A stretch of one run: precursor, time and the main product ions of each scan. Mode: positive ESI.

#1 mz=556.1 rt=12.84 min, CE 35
225.9 1
272.8 98
314.6 2
393.6 7
416.7 1
434.6 100
555.8 2

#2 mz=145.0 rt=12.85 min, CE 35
144.8 100

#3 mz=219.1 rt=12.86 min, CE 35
218.8 100

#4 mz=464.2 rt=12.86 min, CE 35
152.7 70
240.7 1
258.5 6
283.2 2
284.4 27
294.7 100
311.6 1
313.1 2
314.1 8
445.2 3
446.1 18
463.8 2

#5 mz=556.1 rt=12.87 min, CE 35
225.8 1
272.8 100
314.7 2
393.7 7
416.8 1
434.1 13
434.7 94

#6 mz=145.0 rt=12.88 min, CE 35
144.8 100

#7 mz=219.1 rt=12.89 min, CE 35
218.8 100

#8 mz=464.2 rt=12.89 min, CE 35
152.7 77
240.8 2
258.6 7
283.2 4
284.4 31
294.6 100
311.9 1
312.8 2
313.8 6
314.5 3
444.7 2
445.8 16
446.6 10

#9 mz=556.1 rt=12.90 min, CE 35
272.8 92
314.7 2
358.6 2
393.6 6
434.6 100

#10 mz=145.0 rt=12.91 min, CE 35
144.6 100

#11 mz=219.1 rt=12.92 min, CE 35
218.8 100

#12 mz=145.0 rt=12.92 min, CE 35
116.9 1
123.8 1
141.1 1
144.8 100

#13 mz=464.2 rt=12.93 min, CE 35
152.7 75
170.8 1
240.6 2
258.0 2
258.7 6
282.7 2
284.3 28
294.7 100
312.9 2
314.2 9
444.8 2
445.5 9
446.3 30
463.8 10

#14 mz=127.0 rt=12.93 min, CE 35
126.7 100

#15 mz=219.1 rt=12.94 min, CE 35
218.8 100

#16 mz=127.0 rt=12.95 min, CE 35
113.9 1
126.7 100

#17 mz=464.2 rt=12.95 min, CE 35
152.6 75
170.8 5
258.4 6
283.1 3
284.3 25
294.7 100
301.7 2
312.9 3
313.9 7
314.6 2
428.5 2
444.8 5
445.8 27
446.6 15

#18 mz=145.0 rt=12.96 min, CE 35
131.9 1
144.7 100

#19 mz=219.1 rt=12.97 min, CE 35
218.8 100

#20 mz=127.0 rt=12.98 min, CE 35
126.6 100

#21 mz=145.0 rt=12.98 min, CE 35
144.6 100

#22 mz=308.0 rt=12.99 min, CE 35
109.0 1
157.8 1
206.0 1
213.8 1
245.8 1
262.7 1
266.7 1
279.8 1
280.8 1
284.8 1
287.3 1
289.8 1
290.9 1
307.7 100

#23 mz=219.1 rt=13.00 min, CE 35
218.8 100

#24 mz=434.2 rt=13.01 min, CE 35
162.7 4
200.8 5
218.7 8
236.8 3
248.8 2
254.7 42
258.7 23
276.7 7
284.7 54
294.6 100
301.8 5
380.4 4
415.8 8
416.6 21

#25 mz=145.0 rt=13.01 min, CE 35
96.9 1
144.8 100

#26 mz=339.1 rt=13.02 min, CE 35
146.6 100
320.8 4

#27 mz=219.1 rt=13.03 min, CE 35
218.8 100

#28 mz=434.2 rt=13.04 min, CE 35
162.7 5
200.8 5
218.7 8
254.7 45
258.6 21
276.7 6
284.6 49
294.5 100
301.9 3
380.2 3
388.7 2
416.0 10
416.7 13

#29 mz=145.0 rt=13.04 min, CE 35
144.6 100

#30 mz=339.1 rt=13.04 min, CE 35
146.7 100
320.8 2

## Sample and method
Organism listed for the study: Solanum lycopersicum
MS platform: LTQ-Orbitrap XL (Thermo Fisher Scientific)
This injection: organism: Solanum lycopersicum; cultivar: Micro-Tom; tissue: fruit; dev stage: stage 2 fruit; ecotype: Micro-Tom
Data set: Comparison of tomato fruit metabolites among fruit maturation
